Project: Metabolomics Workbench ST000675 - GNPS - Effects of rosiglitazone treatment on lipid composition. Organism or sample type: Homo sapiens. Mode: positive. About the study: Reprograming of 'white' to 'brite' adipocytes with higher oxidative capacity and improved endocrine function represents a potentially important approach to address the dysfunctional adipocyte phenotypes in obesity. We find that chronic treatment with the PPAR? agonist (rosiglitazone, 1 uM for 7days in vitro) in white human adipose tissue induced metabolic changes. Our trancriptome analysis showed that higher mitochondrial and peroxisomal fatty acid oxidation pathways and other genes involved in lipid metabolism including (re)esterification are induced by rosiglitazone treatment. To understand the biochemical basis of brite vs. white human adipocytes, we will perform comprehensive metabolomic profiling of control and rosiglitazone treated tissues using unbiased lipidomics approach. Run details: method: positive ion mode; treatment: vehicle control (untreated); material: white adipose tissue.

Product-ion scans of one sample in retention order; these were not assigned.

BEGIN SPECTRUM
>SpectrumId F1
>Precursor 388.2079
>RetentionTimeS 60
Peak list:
163.0719(74)
175.0144(76)
185.1367(78)
203.1415(247)
315.1227(102)
371.1946(1000)
371.2202(222)
371.2352(167)
371.3230(500)
388.2023(909)
END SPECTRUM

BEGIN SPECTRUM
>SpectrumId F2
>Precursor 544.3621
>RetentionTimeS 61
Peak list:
88.0754(129)
88.1136(311)
119.0825(16)
184.0820(20)
526.8729(132)
527.1855(99)
544.3594(1000)
END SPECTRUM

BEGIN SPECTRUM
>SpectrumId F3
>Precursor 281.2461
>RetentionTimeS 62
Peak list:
119.0829(128)
133.0642(192)
135.0816(173)
149.0222(693)
150.0262(895)
151.0295(1000)
179.0773(116)
207.0913(189)
263.2420(272)
281.2476(511)
END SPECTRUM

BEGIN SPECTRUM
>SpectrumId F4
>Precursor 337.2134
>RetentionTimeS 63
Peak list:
59.0614(603)
59.0665(331)
77.0411(115)
105.0666(223)
133.0652(792)
159.1193(371)
187.1129(477)
216.9497(778)
320.2289(487)
337.2164(1000)
END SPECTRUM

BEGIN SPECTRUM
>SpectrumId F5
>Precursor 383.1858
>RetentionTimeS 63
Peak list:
119.0880(164)
130.9324(143)
133.0639(400)
159.1146(221)
174.9211(110)
297.1088(86)
301.1420(1000)
319.2283(90)
322.9992(180)
365.2720(335)
END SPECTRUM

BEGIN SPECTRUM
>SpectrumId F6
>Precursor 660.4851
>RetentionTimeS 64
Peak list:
89.0603(97)
503.3136(115)
643.3915(33)
643.4452(98)
643.4720(65)
660.4892(1000)
END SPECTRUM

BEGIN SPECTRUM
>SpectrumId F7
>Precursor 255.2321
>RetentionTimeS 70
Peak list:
69.0747(49)
126.0912(66)
133.0992(68)
194.9687(82)
213.1242(129)
213.1638(64)
219.2052(87)
223.1766(88)
237.2304(136)
255.2358(1000)
END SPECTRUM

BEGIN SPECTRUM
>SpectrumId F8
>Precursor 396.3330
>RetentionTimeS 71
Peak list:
89.0670(57)
100.1135(43)
105.0376(39)
133.0844(54)
229.2145(58)
239.1495(185)
247.9484(61)
292.9797(66)
295.2192(110)
379.3107(1000)
END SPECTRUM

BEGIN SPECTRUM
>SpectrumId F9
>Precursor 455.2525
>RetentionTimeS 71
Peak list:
59.0635(323)
119.0861(152)
332.8686(35)
395.1667(38)
455.2559(1000)
END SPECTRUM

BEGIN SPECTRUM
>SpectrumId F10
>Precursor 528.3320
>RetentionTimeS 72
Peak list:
119.0825(114)
387.2798(247)
406.0537(63)
415.2179(1000)
468.1494(68)
END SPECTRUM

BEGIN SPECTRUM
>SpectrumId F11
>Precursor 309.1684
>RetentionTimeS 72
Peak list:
131.0878(63)
133.0645(1000)
159.0837(139)
159.1179(104)
226.1657(83)
231.1010(846)
249.1083(500)
291.1950(188)
292.2581(94)
END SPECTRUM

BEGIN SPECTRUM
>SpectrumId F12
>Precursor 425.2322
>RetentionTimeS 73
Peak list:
99.0439(105)
133.0685(1000)
172.9832(70)
248.9249(84)
291.1609(543)
END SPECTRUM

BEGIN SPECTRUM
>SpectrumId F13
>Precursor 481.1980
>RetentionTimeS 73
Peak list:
472.3249(190)
481.1969(1000)
END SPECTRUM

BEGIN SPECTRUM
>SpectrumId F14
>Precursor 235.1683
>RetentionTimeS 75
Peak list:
57.0738(30)
157.0192(17)
179.1058(341)
216.9458(146)
218.1136(39)
220.1256(78)
235.1714(1000)
END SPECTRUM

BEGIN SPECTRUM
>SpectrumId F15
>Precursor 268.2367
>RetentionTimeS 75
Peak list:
59.0552(283)
84.0837(230)
108.0841(245)
126.0878(518)
143.1515(1000)
149.0222(198)
167.1572(400)
209.1630(213)
251.1222(234)
268.2341(241)
END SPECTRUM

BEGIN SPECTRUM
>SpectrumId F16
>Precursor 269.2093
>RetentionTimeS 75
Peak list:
100.9896(75)
104.9928(26)
126.0160(28)
167.1131(65)
168.0998(65)
215.1803(73)
252.1924(79)
269.2057(1000)
END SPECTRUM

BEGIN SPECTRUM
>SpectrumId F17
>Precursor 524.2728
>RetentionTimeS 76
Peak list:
120.9651(50)
129.0563(26)
339.2928(85)
361.2693(44)
383.2482(157)
481.2361(415)
524.2698(1000)
END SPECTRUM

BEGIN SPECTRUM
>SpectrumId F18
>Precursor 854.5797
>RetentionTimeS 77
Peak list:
133.0869(8)
291.2349(35)
439.1958(58)
837.5643(181)
854.5754(1000)
END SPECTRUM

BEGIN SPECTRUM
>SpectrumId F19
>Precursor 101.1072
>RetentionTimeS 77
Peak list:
59.0631(226)
59.0708(30)
60.0502(355)
101.1104(1000)
END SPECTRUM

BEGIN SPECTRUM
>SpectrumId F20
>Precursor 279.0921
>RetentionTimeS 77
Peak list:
98.9780(470)
149.0220(496)
158.9967(500)
159.0329(177)
170.0288(50)
201.0455(370)
219.0173(128)
219.0483(78)
219.0878(85)
279.0962(1000)
END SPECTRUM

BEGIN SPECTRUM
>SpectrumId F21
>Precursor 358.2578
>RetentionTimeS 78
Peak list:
133.0656(72)
133.1012(63)
145.0993(65)
221.1166(96)
247.0504(98)
256.9643(131)
281.2112(95)
309.2055(240)
313.1357(46)
341.0970(1000)
END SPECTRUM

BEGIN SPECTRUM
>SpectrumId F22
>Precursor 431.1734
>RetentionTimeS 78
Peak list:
83.0527(16)
133.0684(20)
223.0455(82)
271.2094(11)
279.1203(65)
297.1211(30)
319.0494(69)
335.1749(126)
375.1104(143)
431.1732(1000)
END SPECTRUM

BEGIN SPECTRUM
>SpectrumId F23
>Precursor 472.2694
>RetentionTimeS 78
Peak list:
119.0861(349)
279.1231(28)
455.2472(1000)
END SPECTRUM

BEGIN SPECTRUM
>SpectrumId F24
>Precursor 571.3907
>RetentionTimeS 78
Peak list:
87.0439(223)
177.1110(318)
184.0677(406)
309.2621(105)
309.2779(368)
437.1823(1000)
509.1553(405)
545.3517(279)
END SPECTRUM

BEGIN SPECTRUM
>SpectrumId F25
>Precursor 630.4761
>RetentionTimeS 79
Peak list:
309.2808(36)
344.1958(10)
557.1836(98)
568.2151(37)
568.2496(86)
568.2723(37)
570.2473(25)
613.4550(209)
613.4943(26)
630.4793(1000)
END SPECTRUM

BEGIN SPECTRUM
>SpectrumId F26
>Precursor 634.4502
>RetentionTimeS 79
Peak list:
88.1142(39)
89.0622(23)
133.0842(31)
177.1104(14)
247.2028(24)
291.2304(60)
335.2640(25)
617.1831(28)
617.4259(193)
634.4501(1000)
END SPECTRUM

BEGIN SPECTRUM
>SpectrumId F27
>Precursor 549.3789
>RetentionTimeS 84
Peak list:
309.2788(300)
341.1418(315)
383.1341(148)
383.1819(148)
429.1080(79)
429.1411(177)
489.1210(293)
523.3569(304)
531.8708(612)
549.3727(1000)
END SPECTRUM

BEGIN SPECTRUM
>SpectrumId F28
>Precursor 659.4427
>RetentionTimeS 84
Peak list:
309.2787(218)
382.2492(55)
431.1702(58)
599.3457(114)
633.4075(117)
641.9338(472)
650.9266(79)
659.4391(1000)
END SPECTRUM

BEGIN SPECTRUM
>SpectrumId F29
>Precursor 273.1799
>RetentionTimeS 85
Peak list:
202.0776(195)
214.1441(80)
215.0839(241)
217.0891(161)
228.1972(166)
231.0739(83)
255.0862(44)
256.2427(88)
273.1817(1000)
END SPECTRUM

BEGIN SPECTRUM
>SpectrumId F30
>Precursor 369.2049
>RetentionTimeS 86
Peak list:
119.0863(1000)
133.0674(174)
268.1589(371)
327.0842(273)
END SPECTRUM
